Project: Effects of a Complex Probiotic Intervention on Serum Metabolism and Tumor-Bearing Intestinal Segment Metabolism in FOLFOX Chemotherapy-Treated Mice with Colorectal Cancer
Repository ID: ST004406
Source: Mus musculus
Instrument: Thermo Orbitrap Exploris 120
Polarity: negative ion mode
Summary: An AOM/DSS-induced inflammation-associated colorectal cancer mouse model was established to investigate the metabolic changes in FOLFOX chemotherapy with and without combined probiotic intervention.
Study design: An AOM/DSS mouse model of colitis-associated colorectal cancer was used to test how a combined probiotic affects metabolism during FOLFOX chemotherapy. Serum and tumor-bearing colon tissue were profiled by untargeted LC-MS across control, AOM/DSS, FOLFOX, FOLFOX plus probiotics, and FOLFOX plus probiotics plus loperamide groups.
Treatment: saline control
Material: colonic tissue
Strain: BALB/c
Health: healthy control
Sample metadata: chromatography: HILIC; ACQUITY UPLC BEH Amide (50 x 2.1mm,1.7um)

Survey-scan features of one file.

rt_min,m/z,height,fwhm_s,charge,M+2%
0.17,94.980,4.5e6,7,-,-
0.19,666.057,5.7e6,2,1,-
0.21,98.949,1.2e8,3,-,-
0.21,226.993,4.3e7,3,1,-
0.21,183.004,4.9e6,3,-,-
0.21,550.280,3.6e6,2,-,-
0.21,229.053,3.1e6,3,-,-
0.21,489.276,2.7e6,3,-,-
0.22,465.301,6.6e8,3,1,3
0.22,463.286,6.4e7,3,1,-
0.22,172.991,5.9e7,3,1,4
0.22,187.006,3.4e7,3,1,4
0.22,265.147,2.8e7,3,1,-
0.22,215.001,2.2e7,4,1,-
0.22,188.985,2.0e7,3,1,4
0.22,293.178,1.8e7,3,1,-
0.22,201.022,1.0e7,4,1,-
0.22,479.282,7.5e6,3,1,-
0.22,217.051,5.6e6,3,-,-
0.22,321.042,5.2e6,3,-,-
0.22,309.173,4.5e6,3,-,-
0.22,203.001,4.2e6,5,-,-
0.22,213.149,4.1e6,3,-,-
0.22,333.006,3.2e6,3,-,-
0.22,257.138,2.7e6,5,-,-
0.22,353.198,2.5e6,3,-,-
0.22,566.253,2.4e6,3,-,-
0.23,187.041,2.7e8,3,1,-
0.23,186.045,6.8e7,3,-,-
0.23,311.167,6.2e7,3,1,4
0.23,325.183,5.9e7,3,1,4
0.23,339.198,3.5e7,3,1,-
0.24,212.001,1.1e8,3,1,4
0.24,239.059,3.7e7,3,-,-
0.24,223.027,3.3e7,3,-,-
0.24,313.077,2.6e7,3,1,14
0.24,303.051,2.3e7,3,1,-
0.24,165.040,2.2e7,3,-,-
0.24,297.152,2.1e7,3,1,-
0.24,302.055,5.8e6,3,-,-
0.24,894.202,5.7e6,2,-,-
0.24,240.058,4.5e6,3,-,-
0.24,968.220,4.4e6,2,-,-
0.24,224.026,4.3e6,2,-,-
0.24,241.055,4.0e6,2,-,-
0.24,149.009,3.6e6,3,-,-
0.24,225.024,3.5e6,2,-,-
0.24,197.019,3.3e6,4,-,-
0.24,155.001,3.2e6,6,-,-
0.24,188.001,2.7e6,4,-,-
0.25,146.965,3.4e7,3,-,-
0.25,795.625,3.4e7,3,1,-
0.25,119.976,2.1e7,3,-,-
0.25,703.549,1.8e7,3,-,-
0.25,217.017,1.6e7,3,1,-
0.25,677.533,1.6e7,3,-,-
0.25,112.985,1.1e7,5,-,-
0.25,679.550,9.8e6,3,-,-
0.25,141.016,9.0e6,3,-,-
0.25,685.538,7.4e6,3,-,-
0.25,723.518,6.8e6,2,-,-
0.25,725.533,6.2e6,2,-,-
0.25,687.553,5.6e6,2,-,-
0.25,297.046,5.6e6,3,-,-
0.25,118.904,3.4e6,2,-,-
0.25,116.907,3.4e6,3,-,-
0.25,321.173,3.4e6,2,-,-
0.25,233.011,2.6e6,5,-,-
0.26,285.221,1.5e7,3,1,-
0.26,309.221,9.0e6,3,-,-
0.26,181.991,5.1e6,3,-,-
0.26,211.133,4.2e6,3,-,-
0.28,843.513,7.6e7,2,-,-
0.28,415.305,6.1e7,2,-,-
0.28,239.128,4.7e7,2,-,-
0.28,413.289,3.4e7,5,-,-
0.28,158.060,6.9e6,3,-,-
0.28,458.266,5.4e6,2,-,-
0.30,631.470,2.4e8,7,-,-
0.30,153.981,1.2e8,3,-,-
0.30,633.484,8.2e7,7,-,-
0.30,357.278,5.0e7,3,1,-
0.30,747.514,3.6e7,3,1,-
0.30,410.235,3.4e7,2,-,-
0.30,355.262,3.4e7,5,1,-
0.30,333.279,3.2e7,7,1,-
0.30,337.310,1.9e7,7,1,-
0.30,613.517,1.9e7,7,1,-
0.30,771.514,1.8e7,5,1,-
0.30,773.529,1.7e7,2,1,-
0.30,615.533,1.2e7,6,1,-
0.30,386.235,1.1e7,3,-,-
0.30,390.267,1.1e7,3,-,-
0.30,647.465,1.0e7,2,-,-
0.30,639.531,8.5e6,7,-,-
0.30,124.991,8.2e6,3,-,-
0.30,335.295,7.9e6,5,1,-
0.30,360.223,7.2e6,2,-,-
0.30,295.227,7.1e6,3,-,-
0.30,775.544,6.8e6,4,-,-
0.30,187.050,6.7e6,4,-,-
0.30,693.579,6.4e6,4,-,-
0.30,339.326,6.0e6,4,1,-
0.30,695.594,5.1e6,5,1,-
0.30,649.480,3.9e6,3,-,-
0.30,697.610,3.7e6,5,-,-
0.30,668.567,3.7e6,6,-,-
0.30,724.521,3.3e6,5,-,-
0.30,82.954,3.1e6,4,-,-
0.30,726.539,2.6e6,5,-,-
0.31,303.231,2.5e9,6,1,2
0.31,327.231,1.3e9,6,1,-
0.31,283.263,7.6e8,6,1,2
0.31,279.232,4.2e8,7,1,2
0.31,305.247,3.3e8,6,1,2
0.31,331.263,3.2e8,5,1,-
0.31,329.247,2.0e8,6,1,-
0.31,609.485,7.7e7,7,-,-
0.31,307.263,5.4e7,6,1,-
0.31,585.486,5.1e7,6,1,-
0.31,301.216,4.3e7,7,1,27
0.31,565.517,4.1e7,2,1,-
0.31,309.278,3.8e7,5,1,-
0.31,563.502,3.8e7,2,1,-
0.31,539.502,3.7e7,2,1,-
0.31,537.486,3.7e7,3,1,-
0.31,269.247,3.3e7,6,1,-
0.31,611.501,3.0e7,7,-,-
0.31,277.216,2.8e7,7,1,-
0.31,561.486,2.4e7,6,1,-
0.31,583.470,2.4e7,6,-,-
0.31,559.470,2.3e7,3,1,-
0.31,567.533,2.2e7,2,1,-
0.31,535.471,2.1e7,2,1,-
0.31,511.471,1.8e7,2,1,-
0.31,293.174,1.7e7,2,-,-
0.31,317.211,1.3e7,2,-,-
0.31,295.263,1.0e7,3,-,-
0.31,333.205,9.2e6,3,-,-
0.31,311.294,8.1e6,3,-,-
0.31,297.278,7.3e6,5,-,-
0.31,766.535,6.5e6,2,-,-
0.31,557.454,4.7e6,3,1,-
0.31,700.524,4.5e6,5,-,-
0.31,533.456,4.5e6,2,-,-
0.31,581.455,3.6e6,7,-,-
0.31,606.458,3.0e6,7,-,-
0.31,510.458,2.7e6,2,-,-
0.31,293.247,2.5e6,5,-,-
0.31,790.534,2.4e6,4,-,-
0.32,281.247,8.4e8,6,1,2
0.32,255.232,8.3e8,8,1,1
0.32,253.216,1.6e8,8,1,-
0.32,351.216,3.2e7,3,1,-
0.32,267.232,1.3e7,6,-,-
0.32,220.061,5.6e6,6,-,-
0.32,276.028,2.6e6,8,-,-
0.33,353.232,1.2e7,4,1,-
0.33,249.006,6.8e6,4,-,-
0.33,339.208,5.9e6,5,-,-
0.33,363.208,4.3e6,3,-,-
0.33,379.249,3.7e6,5,1,-
0.34,629.453,7.2e6,5,1,-
0.34,864.741,2.7e6,4,1,-
0.35,256.027,8.3e6,3,-,-
0.35,653.452,6.4e6,4,1,-
0.35,241.020,5.5e6,5,-,-
0.35,677.451,4.8e6,4,1,-
0.35,75.808,2.4e6,3,-,-
0.36,119.975,1.8e7,6,-,-
0.36,188.034,1.2e7,5,1,-
0.36,263.022,8.6e6,4,-,-
0.36,605.455,7.5e6,7,-,-
0.36,693.426,2.7e6,3,1,-
0.36,327.198,2.4e6,3,-,-
0.37,492.258,6.8e7,3,1,-
0.37,516.258,3.7e7,3,1,-
0.37,470.274,1.4e7,3,1,-
0.37,472.290,1.2e7,3,1,-
0.37,494.275,8.1e6,3,1,-
0.37,112.954,7.1e6,4,-,-
0.37,520.289,6.5e6,3,-,-
0.37,116.928,5.8e6,8,-,-
0.37,373.273,4.2e6,3,-,-
0.37,341.211,4.1e6,3,-,-
0.37,675.497,3.3e6,3,-,-
0.37,95.952,3.0e6,4,-,-
0.37,371.257,2.8e6,3,-,-
0.37,261.033,2.5e6,2,-,-
0.37,160.040,2.4e6,7,-,-
0.39,343.226,1.8e8,3,1,-
0.39,347.257,8.1e7,3,1,-
0.39,345.242,4.2e7,3,1,-
0.39,227.201,3.7e7,4,1,-
0.39,251.015,3.6e7,3,1,-
0.39,271.227,3.3e7,3,1,-
0.39,299.258,3.3e7,3,1,-
0.39,241.216,2.4e7,8,-,-
0.39,321.242,2.2e7,3,1,-
0.39,317.211,1.3e7,3,1,-
0.39,127.998,1.2e7,3,-,-
0.39,223.996,1.1e7,3,-,-
0.39,444.258,9.2e6,3,1,-
0.39,188.019,8.9e6,3,-,-
0.39,736.516,7.3e6,2,-,-
0.39,647.466,7.2e6,3,1,-
0.39,468.258,6.7e6,3,-,-
0.39,476.276,5.5e6,3,1,-
0.39,297.242,5.0e6,5,1,-
0.39,518.274,4.9e6,3,1,-
0.39,206.045,3.9e6,3,-,-
0.39,225.993,3.4e6,3,-,-
0.39,323.258,2.7e6,3,-,-
0.39,671.466,2.4e6,3,-,-
0.40,319.226,4.7e8,3,1,2
0.40,122.975,1.7e8,13,1,4
0.40,508.253,4.8e7,3,-,-
0.40,532.253,1.7e7,3,-,-
0.40,140.986,9.7e6,13,-,-
0.40,190.050,8.8e6,3,-,-
0.40,312.002,7.4e6,3,-,-
0.40,382.222,4.5e6,2,-,-
0.40,355.203,4.4e6,2,-,-
0.40,623.466,4.1e6,2,-,-
0.40,309.169,2.7e6,3,-,-
0.40,195.007,2.6e6,3,-,-
0.41,433.270,2.5e7,2,1,-
0.41,747.515,1.9e7,2,1,12
0.41,295.227,1.8e7,3,1,-
0.41,363.252,1.3e7,3,1,-
0.41,773.530,3.5e6,3,-,-
0.41,769.499,2.7e6,3,-,-
0.42,407.255,6.9e7,3,1,-
0.42,293.175,5.1e7,3,1,-
0.42,157.123,2.5e7,3,1,-
0.42,613.297,2.0e7,2,1,-
0.42,241.011,1.8e7,4,1,33
0.42,359.221,1.7e7,4,1,-
0.42,477.247,8.6e6,3,1,-
0.42,129.055,7.9e6,3,1,-
0.42,499.216,7.6e6,2,-,-
0.42,236.104,6.1e6,2,-,-
0.42,361.237,5.5e6,5,-,-
0.42,329.017,5.4e6,4,-,-
0.42,493.242,5.0e6,3,1,-
0.42,356.170,4.3e6,3,-,-
0.42,221.154,3.8e6,2,-,-
0.42,639.313,3.8e6,2,-,-
0.42,501.247,3.1e6,3,1,-
0.42,281.211,3.1e6,3,-,-
0.42,525.268,3.0e6,3,-,-
0.42,429.248,2.9e6,3,1,-
0.42,455.263,2.7e6,5,-,-
0.42,533.274,2.4e6,3,-,-
0.43,268.030,5.9e7,4,1,2
0.43,173.008,2.3e7,4,1,-
0.43,279.195,2.2e7,3,1,-
0.43,335.221,2.2e7,3,1,-
0.43,236.004,1.9e7,4,1,-
0.43,205.034,1.5e7,3,-,-
0.43,142.998,6.9e6,3,-,-
0.43,509.274,6.1e6,5,-,-
0.43,99.008,6.0e6,3,-,-
0.43,347.024,5.0e6,3,-,-
0.43,129.019,4.5e6,9,-,-
0.43,112.988,4.4e6,4,-,-
0.43,337.236,3.2e6,6,1,-
0.43,457.279,2.9e6,4,-,-
0.43,145.014,2.4e6,6,-,-
0.43,241.072,2.4e6,2,-,-
0.43,208.985,2.3e6,5,-,-
0.44,286.958,9.5e6,3,-,-
0.44,80.916,9.1e6,3,-,-
0.44,78.919,9.0e6,3,-,-
0.44,284.960,8.3e6,3,-,-
0.44,158.201,7.4e6,3,-,-
0.44,340.117,5.9e6,3,-,-
0.44,379.250,4.8e6,9,1,-
0.44,277.121,4.2e6,3,-,-
0.44,143.107,3.0e6,3,-,-
0.45,435.286,1.5e7,4,1,-
0.45,375.216,2.7e6,4,1,-
0.46,297.133,2.6e6,4,-,-
0.47,409.271,8.7e6,4,1,-
0.49,625.297,3.4e6,3,1,-
0.49,599.281,3.2e6,3,1,-
0.50,189.003,4.1e7,5,1,2
0.50,379.013,3.8e7,5,1,3
0.50,89.024,3.5e7,7,1,-
0.50,117.019,2.9e7,3,1,-
0.50,312.986,1.8e7,5,1,3
0.50,161.008,1.2e7,6,1,-
0.50,71.014,9.7e6,3,-,-
0.50,125.035,7.3e6,3,-,-
0.50,400.995,3.6e6,4,1,-
0.50,628.962,3.1e6,3,-,-
0.51,351.216,1.6e7,14,1,-
0.51,333.205,3.9e6,13,1,-
0.52,196.010,7.8e6,3,-,-
0.53,904.560,6.3e6,3,1,-
0.53,774.572,3.5e6,3,1,26
0.53,99.008,2.7e6,9,-,-
0.53,777.545,2.4e6,3,1,23
0.54,149.060,4.3e6,6,1,-
0.54,101.024,3.8e6,5,-,-
0.55,111.019,3.3e8,2,-,-
0.55,71.014,8.5e6,4,1,-
0.55,288.928,3.6e6,6,-,-
0.56,245.028,3.3e6,3,-,-
0.56,112.017,2.5e6,3,-,-
0.58,353.232,9.6e6,6,1,-
0.58,416.228,4.8e6,7,-,-
0.59,772.525,1.4e7,4,1,-
0.59,774.540,1.2e7,5,1,-
0.59,868.604,6.8e6,4,1,18
0.59,778.571,3.3e6,5,1,20
0.61,746.510,2.9e7,5,1,-
0.61,722.510,2.7e7,5,1,16
0.61,748.525,2.1e7,5,1,-
0.61,750.540,1.7e7,5,1,19
0.61,840.573,7.2e6,5,1,-
0.62,555.270,8.0e6,6,1,-
0.62,790.535,5.8e6,5,1,27
0.63,531.270,3.1e6,6,1,-
0.64,766.536,1.5e7,6,1,17
0.64,509.286,4.5e6,7,1,-
0.64,726.541,2.9e6,6,1,-
0.64,794.569,2.3e6,6,1,-
0.65,414.211,1.3e7,7,1,-
0.65,762.504,7.5e6,5,1,-
0.65,700.526,6.9e6,6,1,26
0.65,818.588,6.2e6,7,1,16
0.65,171.102,4.2e6,6,1,-
0.65,764.518,4.0e6,5,1,-
0.65,738.504,3.9e6,6,1,-
0.65,121.029,3.1e6,5,1,-
0.65,744.552,3.0e6,7,1,-
0.66,816.573,3.4e6,7,1,-
0.66,507.271,2.6e6,8,1,-
0.67,102.019,6.7e6,3,-,-
0.67,792.577,5.9e6,7,1,-
0.69,87.008,3.0e7,2,-,-
0.70,494.274,2.9e6,11,1,-
0.70,79.957,2.7e6,42,-,-
0.70,180.033,2.5e6,6,-,-
0.72,367.098,2.7e6,5,1,-
0.73,253.030,2.7e7,11,1,2
0.73,88.012,2.4e6,9,-,-
0.74,190.035,2.4e7,16,1,1
0.74,137.986,1.9e7,3,1,6
0.74,236.004,1.9e7,20,1,2
0.74,278.050,1.6e7,7,1,2
0.74,102.019,1.2e7,15,1,-
0.74,99.008,9.1e6,5,-,-
0.74,261.024,7.2e6,9,1,-
0.75,242.175,6.6e6,4,1,-
0.75,147.029,4.5e6,19,1,-
0.77,381.077,1.2e7,10,-,-
0.78,173.008,2.3e7,15,1,-
0.78,364.050,1.7e7,13,1,-
0.78,279.034,1.1e7,9,1,2
0.78,382.061,3.7e6,13,1,-
0.79,87.008,6.2e7,5,-,-
0.84,254.014,5.8e7,19,1,2
0.84,129.019,1.4e7,21,-,-
0.84,99.008,1.1e7,19,1,-
0.84,347.024,8.5e6,13,1,-
0.84,233.029,8.0e6,20,1,-
0.84,119.976,6.3e6,26,-,-
0.84,315.001,5.0e6,14,-,-
0.84,111.008,4.7e6,22,-,-
0.84,112.988,4.5e6,20,-,-
0.84,365.035,4.0e6,13,1,4
0.84,191.019,2.9e6,25,1,-
0.85,197.031,4.3e7,5,1,1
0.86,87.008,2.6e7,3,-,-
0.86,173.118,3.1e6,4,-,-
0.86,165.005,2.5e6,6,-,-
0.89,391.284,2.9e6,3,1,-
0.91,383.242,9.1e6,5,1,3
0.91,483.271,2.4e6,16,1,6
0.97,202.071,2.5e6,5,1,-
1.00,141.016,5.1e6,18,1,-
1.06,226.011,3.5e7,6,1,31
1.07,185.021,5.9e6,7,1,31
1.07,108.901,3.6e6,4,-,-
1.07,124.991,3.4e6,7,-,-
1.07,419.219,2.4e6,13,1,-
1.09,306.057,1.0e7,7,1,2
1.10,279.037,2.3e8,10,1,32
1.10,243.061,4.6e7,10,1,1
1.10,142.998,9.9e6,6,-,-
1.19,124.991,3.6e6,5,-,-
1.20,142.998,1.7e7,4,1,1
1.20,300.038,5.7e6,5,1,4
1.21,208.985,4.9e7,9,1,32
1.21,281.053,3.6e6,5,1,34
1.21,181.000,3.4e6,8,1,-
1.22,135.030,2.5e8,7,1,-
1.22,226.995,1.4e8,8,1,33
